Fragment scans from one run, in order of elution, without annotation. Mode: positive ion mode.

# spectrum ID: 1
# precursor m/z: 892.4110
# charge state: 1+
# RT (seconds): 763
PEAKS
295.097[100%] 183.066[41%] 283.098[16%] 377.176[16%] 317.176[13%]
269.118[12%] 313.108[12%] 333.170[11%] 165.091[11%] 279.103[11%]
//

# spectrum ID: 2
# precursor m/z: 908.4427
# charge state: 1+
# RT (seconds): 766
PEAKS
183.065[100%] 341.139[60%] 287.165[33%] 443.171[31%] 211.097[25%]
329.139[20%] 277.109[18%] 325.143[17%] 271.134[16%] 251.092[13%]
//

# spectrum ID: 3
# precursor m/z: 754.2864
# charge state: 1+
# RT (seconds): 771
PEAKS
545.220[100%] 573.214[31%] 605.241[27%] 695.276[25%] 694.263[23%]
499.211[18%] 622.246[13%] 754.285[13%] 474.205[13%] 667.278[11%]
//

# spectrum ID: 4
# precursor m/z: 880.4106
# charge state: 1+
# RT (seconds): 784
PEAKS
443.171[100%] 401.161[71%] 247.133[10%] 216.115[9%] 181.086[8%]
195.102[5%] 201.092[4%] 219.103[4%] 232.111[3%] 191.071[3%]
//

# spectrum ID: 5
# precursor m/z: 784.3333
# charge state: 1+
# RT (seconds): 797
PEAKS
575.265[100%] 184.074[24%] 635.285[15%] 603.258[8%] 529.223[8%]
617.239[7%] 487.214[4%] 651.281[4%] 515.208[4%] 754.287[3%]
//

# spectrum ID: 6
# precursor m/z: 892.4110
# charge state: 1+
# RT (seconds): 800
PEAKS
183.065[100%] 341.139[56%] 271.134[35%] 269.119[17%] 251.092[16%]
329.139[16%] 287.129[13%] 319.134[12%] 331.135[12%] 323.130[12%]
//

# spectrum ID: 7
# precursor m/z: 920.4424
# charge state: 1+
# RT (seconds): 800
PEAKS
183.065[100%] 271.134[54%] 341.139[39%] 277.110[18%] 329.139[15%]
269.117[15%] 255.102[12%] 313.106[12%] 135.044[10%] 191.071[10%]
//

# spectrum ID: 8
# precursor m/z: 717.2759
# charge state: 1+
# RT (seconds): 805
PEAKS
585.245[100%] 643.251[54%] 586.248[37%] 527.165[28%] 540.204[25%]
630.280[25%] 528.168[20%] 629.235[19%] 557.245[19%] 658.272[18%]
//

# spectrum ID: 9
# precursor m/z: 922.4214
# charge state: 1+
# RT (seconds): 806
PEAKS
211.097[100%] 332.163[66%] 179.070[56%] 209.118[52%] 286.158[41%]
387.180[33%] 325.108[29%] 309.150[28%] 317.177[27%] 369.171[27%]
//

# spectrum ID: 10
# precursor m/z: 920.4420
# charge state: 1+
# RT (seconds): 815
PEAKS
413.161[100%] 183.065[78%] 295.098[54%] 317.175[37%] 377.176[27%]
205.086[24%] 333.169[22%] 267.104[19%] 283.098[19%] 313.108[18%]
//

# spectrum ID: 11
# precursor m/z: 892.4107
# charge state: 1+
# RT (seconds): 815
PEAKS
413.161[100%] 295.098[60%] 183.066[52%] 377.176[31%] 317.176[19%]
205.087[15%] 267.102[15%] 283.097[14%] 269.117[13%] 165.055[12%]
//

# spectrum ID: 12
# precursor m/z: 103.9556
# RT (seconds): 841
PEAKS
62.929[100%] 60.081[42%] 58.065[34%] 60.958[6%]
//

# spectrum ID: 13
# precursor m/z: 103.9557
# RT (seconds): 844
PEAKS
62.929[100%] 60.081[44%] 58.065[37%] 71.877[5%]
//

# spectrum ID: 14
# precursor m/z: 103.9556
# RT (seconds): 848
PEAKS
62.929[100%] 60.081[53%] 58.065[38%]
//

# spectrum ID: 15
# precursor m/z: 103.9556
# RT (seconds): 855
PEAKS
62.929[100%] 60.081[41%] 58.065[33%] 89.957[6%]
//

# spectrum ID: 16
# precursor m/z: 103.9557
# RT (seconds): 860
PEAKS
62.929[100%] 60.081[32%] 58.065[25%]
//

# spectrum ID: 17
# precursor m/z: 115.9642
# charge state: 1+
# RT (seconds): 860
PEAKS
58.065[100%] 59.073[62%] 95.050[8%] 76.933[2%] 77.039[2%]
//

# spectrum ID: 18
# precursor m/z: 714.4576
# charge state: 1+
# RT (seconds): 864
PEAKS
315.165[100%] 333.176[88%] 301.150[80%] 375.187[62%] 284.147[49%]
165.094[42%] 286.126[28%] 283.138[23%] 273.154[19%] 316.173[17%]
//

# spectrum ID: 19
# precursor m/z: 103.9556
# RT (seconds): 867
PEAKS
62.929[100%] 58.065[41%] 60.081[38%] 56.049[9%]
//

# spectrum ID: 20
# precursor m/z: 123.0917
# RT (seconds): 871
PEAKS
123.092[100%] 82.065[31%] 81.070[8%] 55.054[6%] 79.054[6%]
67.054[6%] 67.041[6%] 80.057[6%] 80.049[3%] 65.038[3%]
//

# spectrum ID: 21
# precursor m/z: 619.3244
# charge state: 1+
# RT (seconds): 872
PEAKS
317.175[100%] 619.323[21%] 149.096[16%] 276.136[16%] 483.200[15%]
285.151[8%] 275.127[6%] 181.086[6%] 219.103[6%] 587.301[5%]
//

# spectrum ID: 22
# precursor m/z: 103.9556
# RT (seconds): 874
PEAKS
62.929[100%] 60.081[52%] 58.065[41%] 68.986[5%]
//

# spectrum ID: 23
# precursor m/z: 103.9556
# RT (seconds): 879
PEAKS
62.929[100%] 60.081[46%] 58.065[35%] 84.015[4%]
//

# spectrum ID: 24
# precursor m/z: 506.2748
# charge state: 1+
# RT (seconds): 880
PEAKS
211.097[100%] 359.150[30%] 179.070[25%] 327.124[25%] 219.102[22%]
209.117[18%] 369.171[12%] 183.065[11%] 165.091[10%] 299.127[9%]
//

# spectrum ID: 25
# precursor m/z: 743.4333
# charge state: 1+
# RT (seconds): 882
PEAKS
465.218[100%] 519.302[50%] 335.264[6%] 243.088[5%] 93.071[5%]
247.136[4%] 465.140[4%] 95.087[3%] 581.393[3%] 147.119[3%]
//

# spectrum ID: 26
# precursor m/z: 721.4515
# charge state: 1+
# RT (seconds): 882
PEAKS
93.071[100%] 147.119[82%] 281.180[75%] 171.120[63%] 335.263[55%]
95.087[53%] 161.135[41%] 91.055[40%] 107.087[40%] 105.071[37%]
//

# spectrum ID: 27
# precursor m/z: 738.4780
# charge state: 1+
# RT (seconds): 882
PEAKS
281.180[100%] 93.071[80%] 147.119[71%] 335.264[69%] 171.120[56%]
95.087[48%] 91.055[39%] 107.087[36%] 207.141[36%] 105.071[34%]
//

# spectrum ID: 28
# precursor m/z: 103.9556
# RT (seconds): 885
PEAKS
62.929[100%] 60.081[57%] 58.065[32%] 63.010[7%]
//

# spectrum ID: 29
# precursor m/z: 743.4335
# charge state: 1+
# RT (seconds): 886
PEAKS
465.217[100%] 519.302[67%] 247.134[8%] 335.263[6%] 581.393[5%]
243.088[5%] 147.119[5%] 95.087[4%] 93.071[4%] 97.030[4%]
//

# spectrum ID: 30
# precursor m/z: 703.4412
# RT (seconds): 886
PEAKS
89.061[100%] 133.088[45%] 93.071[19%] 81.071[18%] 95.087[13%]
90.064[12%] 121.103[10%] 134.090[10%] 335.264[10%] 615.248[9%]
//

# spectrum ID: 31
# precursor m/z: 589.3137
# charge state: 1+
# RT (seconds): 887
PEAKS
453.188[100%] 287.165[32%] 589.313[14%] 393.167[10%] 275.089[8%]
221.117[6%] 255.139[4%] 246.126[4%] 453.262[4%] 245.116[3%]
//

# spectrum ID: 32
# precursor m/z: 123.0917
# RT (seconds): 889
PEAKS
123.092[100%] 82.065[32%] 81.070[7%] 80.057[6%] 55.054[6%]
79.054[6%] 67.042[5%] 67.054[4%] 80.050[3%] 65.038[3%]
//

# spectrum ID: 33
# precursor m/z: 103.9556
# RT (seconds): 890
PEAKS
62.929[100%] 60.081[52%] 58.065[31%]
//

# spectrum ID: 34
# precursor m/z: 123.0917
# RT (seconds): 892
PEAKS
123.091[100%] 82.065[31%] 80.057[8%] 81.070[7%] 79.054[6%]
55.054[6%] 67.041[6%] 67.054[4%] 80.049[3%] 53.038[2%]
//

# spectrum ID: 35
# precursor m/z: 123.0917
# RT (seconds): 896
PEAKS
123.092[100%] 82.065[31%] 81.070[6%] 80.057[5%] 79.054[5%]
67.042[5%] 55.054[5%] 67.054[4%] 108.068[3%] 65.038[3%]
//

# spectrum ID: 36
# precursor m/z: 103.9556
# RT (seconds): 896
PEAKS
62.929[100%] 60.081[47%] 58.065[24%] 56.050[6%]
//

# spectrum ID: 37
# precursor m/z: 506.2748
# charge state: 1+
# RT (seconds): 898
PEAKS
211.097[100%] 327.123[33%] 359.150[31%] 179.070[20%] 193.086[16%]
219.102[16%] 165.091[14%] 209.118[11%] 195.065[11%] 328.130[10%]
//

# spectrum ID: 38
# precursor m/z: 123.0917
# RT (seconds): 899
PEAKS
123.092[100%] 82.065[32%] 79.054[7%] 81.070[6%] 55.054[5%]
67.054[5%] 80.057[5%] 67.041[5%] 108.068[4%] 80.049[3%]
//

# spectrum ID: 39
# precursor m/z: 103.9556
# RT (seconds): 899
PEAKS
62.929[100%] 60.081[72%] 58.065[32%] 59.073[5%]
//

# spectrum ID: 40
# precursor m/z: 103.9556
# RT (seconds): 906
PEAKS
62.929[100%] 60.081[52%] 58.065[32%] 56.049[6%]
//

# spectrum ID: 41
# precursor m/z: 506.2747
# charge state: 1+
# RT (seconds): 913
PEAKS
211.098[100%] 327.126[31%] 179.072[27%] 359.150[23%] 219.104[15%]
209.118[15%] 181.087[13%] 299.129[12%] 193.087[12%] 328.133[12%]
//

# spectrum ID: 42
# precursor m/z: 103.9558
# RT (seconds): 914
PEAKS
62.929[100%] 60.081[67%] 58.065[38%] 70.024[4%]
//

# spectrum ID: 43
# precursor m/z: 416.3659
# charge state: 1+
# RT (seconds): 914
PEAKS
151.076[100%] 150.068[25%] 191.107[25%] 152.083[11%] 164.083[4%]
416.365[3%] 122.073[3%] 177.091[2%]
//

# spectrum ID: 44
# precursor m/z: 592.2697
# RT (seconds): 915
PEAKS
459.219[100%] 533.256[84%] 592.269[30%] 460.225[26%] 519.241[13%]
461.236[9%] 532.245[9%] 517.227[8%] 492.251[7%] 577.256[6%]
//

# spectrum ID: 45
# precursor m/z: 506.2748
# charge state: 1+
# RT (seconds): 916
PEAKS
211.098[100%] 327.126[29%] 359.153[29%] 179.072[26%] 299.132[14%]
219.103[14%] 209.119[13%] 193.087[12%] 195.067[10%] 295.100[10%]
//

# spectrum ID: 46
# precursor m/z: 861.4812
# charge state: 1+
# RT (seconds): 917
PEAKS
635.464[100%] 375.250[57%] 335.258[19%] 357.240[15%] 301.215[9%]
249.003[6%] 230.995[3%] 503.300[3%] 749.494[3%] 162.156[3%]
//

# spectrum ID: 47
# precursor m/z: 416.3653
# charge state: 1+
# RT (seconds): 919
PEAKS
151.076[100%] 152.080[45%] 150.068[23%] 191.107[19%] 192.111[14%]
153.087[5%] 164.083[4%] 177.092[2%]
//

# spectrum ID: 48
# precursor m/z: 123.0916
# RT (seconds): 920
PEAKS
123.092[100%] 82.065[30%] 55.054[6%] 80.057[6%] 81.070[6%]
79.054[5%] 67.042[4%] 108.068[3%] 67.054[3%] 80.049[3%]
//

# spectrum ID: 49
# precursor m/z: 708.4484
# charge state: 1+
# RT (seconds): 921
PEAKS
495.274[100%] 551.338[36%] 439.211[27%] 209.085[16%] 251.132[9%]
607.403[6%] 383.147[5%] 133.103[4%] 95.086[3%] 135.119[3%]
//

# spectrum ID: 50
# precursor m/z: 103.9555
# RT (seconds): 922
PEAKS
62.929[100%] 60.081[64%] 58.065[30%] 88.020[4%]
//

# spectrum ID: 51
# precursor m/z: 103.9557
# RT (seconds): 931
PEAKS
62.929[100%] 60.081[81%] 58.065[36%] 56.049[7%]
//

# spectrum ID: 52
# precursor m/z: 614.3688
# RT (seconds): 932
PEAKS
89.060[100%] 133.087[49%] 211.098[19%] 327.126[13%] 359.152[11%]
87.044[7%] 369.173[6%] 177.114[5%] 179.072[4%] 209.119[4%]
//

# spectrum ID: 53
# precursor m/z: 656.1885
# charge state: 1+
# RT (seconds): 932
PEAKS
596.168[100%] 496.151[58%] 523.135[30%] 539.170[9%] 524.145[7%]
522.131[5%] 568.254[4%] 508.116[3%] 656.186[2%] 567.252[2%]
//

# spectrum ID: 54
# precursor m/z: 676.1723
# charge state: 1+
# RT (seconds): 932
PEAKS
600.157[100%] 571.228[20%] 126.066[11%] 568.236[10%] 571.126[8%]
630.248[6%] 536.199[5%]
//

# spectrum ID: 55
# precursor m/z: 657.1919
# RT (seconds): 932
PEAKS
597.176[100%] 497.158[55%] 524.146[25%] 496.153[15%] 540.183[13%]
596.177[11%] 455.696[8%] 358.718[8%] 553.231[8%] 525.146[8%]
//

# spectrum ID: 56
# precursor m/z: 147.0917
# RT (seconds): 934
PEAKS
64.927[100%] 105.954[13%] 147.092[11%] 123.964[7%] 79.054[3%]
//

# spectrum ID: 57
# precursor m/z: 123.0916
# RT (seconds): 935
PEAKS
123.092[100%] 82.065[31%] 80.057[6%] 67.042[6%] 55.054[5%]
79.054[5%] 81.070[4%] 67.054[4%] 108.068[3%] 80.049[3%]
//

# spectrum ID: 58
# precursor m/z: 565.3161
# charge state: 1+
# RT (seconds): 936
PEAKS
310.311[100%] 282.280[93%] 209.117[22%] 181.086[20%] 281.296[17%]
309.327[16%] 299.306[12%] 327.338[10%] 283.169[8%] 133.101[6%]
//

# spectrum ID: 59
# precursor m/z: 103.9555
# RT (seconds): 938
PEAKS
62.929[100%] 60.081[74%] 58.065[30%] 56.049[6%]
//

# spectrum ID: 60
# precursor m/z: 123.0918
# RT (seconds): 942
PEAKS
123.092[100%] 82.065[31%] 80.057[5%] 55.054[5%] 67.042[5%]
79.054[4%] 81.070[4%] 67.054[4%] 80.049[3%] 108.068[3%]
//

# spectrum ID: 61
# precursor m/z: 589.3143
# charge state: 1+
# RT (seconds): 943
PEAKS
453.188[100%] 393.167[11%] 439.174[7%] 275.089[6%] 95.085[5%]
374.234[3%] 328.012[3%] 113.003[3%] 350.115[3%] 154.201[3%]
//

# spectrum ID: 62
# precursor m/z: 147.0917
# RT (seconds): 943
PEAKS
64.927[100%] 105.954[14%] 147.092[11%] 123.964[7%] 79.054[3%]
//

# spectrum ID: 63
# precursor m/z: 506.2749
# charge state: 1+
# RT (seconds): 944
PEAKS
211.098[100%] 327.125[33%] 359.152[33%] 179.072[23%] 369.171[16%]
328.132[15%] 195.067[15%] 219.103[14%] 165.092[13%] 209.119[12%]
//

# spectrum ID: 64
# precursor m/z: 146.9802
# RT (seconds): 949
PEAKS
64.927[100%] 105.954[13%] 123.964[6%] 79.054[3%]
//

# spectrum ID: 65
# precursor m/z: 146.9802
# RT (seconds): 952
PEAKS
64.927[100%] 105.954[13%] 123.964[6%] 79.054[3%]
//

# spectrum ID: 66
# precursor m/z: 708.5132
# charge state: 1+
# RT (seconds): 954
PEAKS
495.278[100%] 551.342[42%] 439.214[26%] 607.405[6%] 383.150[5%]
495.152[4%]
//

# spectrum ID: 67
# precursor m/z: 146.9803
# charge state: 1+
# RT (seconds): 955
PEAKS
64.927[100%] 105.954[12%] 123.964[6%] 79.054[3%]
//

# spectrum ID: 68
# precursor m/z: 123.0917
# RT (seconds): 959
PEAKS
123.092[100%] 82.065[30%] 55.054[6%] 67.042[6%] 80.057[5%]
79.054[4%] 81.070[3%] 67.054[3%] 80.049[2%] 108.068[2%]
//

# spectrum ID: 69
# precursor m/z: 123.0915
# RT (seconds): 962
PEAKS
123.091[100%] 82.065[30%] 80.057[5%] 67.041[5%] 55.054[5%]
79.054[4%] 81.070[3%] 108.068[3%] 67.054[2%] 80.049[2%]
//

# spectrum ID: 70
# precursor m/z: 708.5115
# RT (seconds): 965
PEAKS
495.274[100%] 551.338[37%] 439.211[26%] 607.402[7%] 383.147[5%]
495.189[3%] 317.180[3%] 121.103[3%] 495.151[2%] 89.061[2%]
//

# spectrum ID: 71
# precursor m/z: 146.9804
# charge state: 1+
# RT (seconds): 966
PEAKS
64.927[100%] 123.964[11%] 105.954[8%] 79.054[3%]
//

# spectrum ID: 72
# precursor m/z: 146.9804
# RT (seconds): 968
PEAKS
64.927[100%] 105.954[13%] 123.964[6%] 79.054[3%]
//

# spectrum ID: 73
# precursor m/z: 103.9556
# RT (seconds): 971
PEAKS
62.929[100%] 60.081[83%] 58.065[27%]
//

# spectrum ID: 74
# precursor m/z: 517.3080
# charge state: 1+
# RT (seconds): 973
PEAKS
349.121[100%] 405.184[80%] 293.058[32%] 171.020[21%] 255.078[9%]
199.014[8%] 377.187[6%] 405.240[5%] 305.242[5%] 120.851[5%]
//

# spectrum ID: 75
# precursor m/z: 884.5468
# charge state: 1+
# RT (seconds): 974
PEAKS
545.218[100%] 547.234[61%] 605.239[53%] 533.218[42%] 606.246[41%]
473.196[21%] 474.204[14%] 517.223[13%] 534.227[9%] 506.229[8%]
//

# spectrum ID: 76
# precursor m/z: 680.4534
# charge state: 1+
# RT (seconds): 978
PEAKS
495.265[100%] 551.327[34%] 439.203[26%] 383.140[6%] 607.389[5%]
495.348[5%] 135.116[3%] 86.987[2%]
//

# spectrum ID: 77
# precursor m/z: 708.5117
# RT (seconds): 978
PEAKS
495.275[100%] 551.339[41%] 439.212[26%] 607.402[6%] 383.148[5%]
495.190[4%] 495.149[3%]
//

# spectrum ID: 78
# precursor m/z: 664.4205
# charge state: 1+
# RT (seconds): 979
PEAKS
496.270[100%] 440.208[45%] 495.267[42%] 439.205[25%] 552.332[18%]
384.147[11%] 262.253[11%] 383.142[9%] 89.059[5%] 121.102[4%]
//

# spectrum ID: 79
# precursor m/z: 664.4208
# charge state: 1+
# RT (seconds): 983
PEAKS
496.270[100%] 440.208[49%] 495.268[44%] 439.204[26%] 552.334[17%]
384.145[12%] 210.089[9%] 383.140[8%] 89.059[7%] 262.254[5%]
//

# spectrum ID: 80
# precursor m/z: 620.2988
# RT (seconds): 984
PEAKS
459.219[100%] 561.287[66%] 519.241[58%] 620.301[19%] 588.274[14%]
560.279[11%] 460.227[10%] 605.278[9%] 461.235[8%] 487.218[8%]
//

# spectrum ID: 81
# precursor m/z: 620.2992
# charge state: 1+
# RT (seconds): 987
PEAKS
459.217[100%] 561.284[80%] 519.239[58%] 620.297[25%] 588.272[18%]
560.275[14%] 605.275[13%] 460.225[10%] 487.215[7%] 461.233[7%]
//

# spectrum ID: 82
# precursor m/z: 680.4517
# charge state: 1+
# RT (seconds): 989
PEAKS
495.265[100%] 211.096[34%] 551.327[33%] 329.138[24%] 439.202[23%]
297.112[18%] 339.158[15%] 179.070[10%] 371.185[9%] 383.140[8%]
//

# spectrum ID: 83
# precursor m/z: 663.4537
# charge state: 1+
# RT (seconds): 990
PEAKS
495.265[100%] 439.203[49%] 383.141[15%] 551.327[13%] 327.078[4%]
//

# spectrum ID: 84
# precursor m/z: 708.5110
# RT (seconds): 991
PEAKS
495.274[100%] 551.338[38%] 439.211[25%] 89.061[7%] 607.402[7%]
383.148[4%] 133.088[4%] 495.189[4%] 495.151[2%]
//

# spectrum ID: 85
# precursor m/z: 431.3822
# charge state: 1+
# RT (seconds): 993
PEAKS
166.095[100%] 165.090[99%] 167.097[46%] 164.084[33%] 206.127[10%]
207.129[8%] 178.096[4%] 168.100[4%] 205.123[4%] 164.116[4%]
//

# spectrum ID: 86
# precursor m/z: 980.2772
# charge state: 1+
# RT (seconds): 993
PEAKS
299.063[100%] 359.029[85%] 149.045[78%] 221.085[59%] 225.044[49%]
281.052[49%] 239.096[45%] 355.070[39%] 344.976[35%] 285.011[35%]
//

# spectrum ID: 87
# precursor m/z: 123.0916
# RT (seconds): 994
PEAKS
123.092[100%] 82.065[29%] 80.057[5%] 67.042[4%] 55.054[4%]
79.054[4%] 81.070[3%] 80.049[2%] 67.054[2%] 65.038[2%]
//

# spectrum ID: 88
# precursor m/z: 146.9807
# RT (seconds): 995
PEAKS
64.927[100%] 105.954[13%] 123.964[7%] 79.054[4%]
//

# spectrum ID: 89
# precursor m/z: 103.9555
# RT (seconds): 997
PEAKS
60.081[100%] 62.929[64%] 58.065[28%] 87.930[4%]
//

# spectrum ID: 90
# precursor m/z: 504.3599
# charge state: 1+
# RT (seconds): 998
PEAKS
347.177[100%] 291.115[36%] 211.096[12%] 235.052[10%] 403.240[9%]
74.096[7%] 327.122[4%] 315.922[3%] 411.106[3%] 95.085[3%]
//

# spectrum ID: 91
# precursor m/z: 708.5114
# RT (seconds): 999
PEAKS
495.274[100%] 551.339[39%] 439.211[27%] 607.401[8%] 383.148[5%]
495.190[3%] 89.061[3%] 495.148[3%]
//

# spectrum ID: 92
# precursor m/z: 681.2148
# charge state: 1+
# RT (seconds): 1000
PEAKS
521.135[100%] 622.199[55%] 494.152[35%] 520.132[20%] 522.145[8%]
607.168[5%] 650.190[5%] 594.203[5%] 553.161[4%] 623.197[3%]
//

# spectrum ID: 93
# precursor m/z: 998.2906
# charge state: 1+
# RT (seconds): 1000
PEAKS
285.010[100%] 355.070[79%] 359.028[72%] 299.062[67%] 356.070[48%]
360.028[40%] 149.045[39%] 286.011[35%] 281.052[33%] 341.018[31%]
//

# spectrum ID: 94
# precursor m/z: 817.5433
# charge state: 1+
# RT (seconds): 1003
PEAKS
537.305[100%] 817.548[80%] 521.310[63%] 160.129[8%]
//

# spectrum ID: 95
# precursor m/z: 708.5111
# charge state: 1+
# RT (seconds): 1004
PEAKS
495.274[100%] 551.338[37%] 439.211[27%] 607.401[6%] 383.148[4%]
89.061[4%] 262.258[4%] 495.190[3%] 495.146[3%]
//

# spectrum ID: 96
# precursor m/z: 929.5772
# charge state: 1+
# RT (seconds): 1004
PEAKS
545.220[100%] 605.241[39%] 573.215[36%] 517.224[28%] 529.224[20%]
518.228[16%] 499.214[13%] 563.230[13%] 535.235[9%] 536.239[9%]
//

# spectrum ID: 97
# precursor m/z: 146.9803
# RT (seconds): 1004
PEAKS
64.927[100%] 105.954[12%] 123.964[6%] 79.054[3%]
//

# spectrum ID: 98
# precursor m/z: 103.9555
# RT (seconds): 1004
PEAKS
60.081[100%] 62.929[56%] 58.065[23%] 81.880[6%]
//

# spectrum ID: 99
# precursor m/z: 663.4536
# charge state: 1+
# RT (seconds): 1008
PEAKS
495.265[100%] 439.203[49%] 383.141[14%] 551.328[10%] 327.078[3%]
//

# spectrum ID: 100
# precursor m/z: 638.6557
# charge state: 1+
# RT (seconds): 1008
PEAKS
310.311[100%] 309.327[24%] 327.338[22%] 282.280[3%] 338.342[2%]
//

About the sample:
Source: Piper
Acquired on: Orbitrap ID-X
Preparation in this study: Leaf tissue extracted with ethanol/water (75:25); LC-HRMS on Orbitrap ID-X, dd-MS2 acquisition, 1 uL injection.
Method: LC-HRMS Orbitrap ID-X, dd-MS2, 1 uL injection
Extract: ethanol/water 75:25
Material: leaf
Data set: Piper Plants LC-HRMS Screening
Keywords: Piper, Plants, DDA Acquisition, Alkaloids
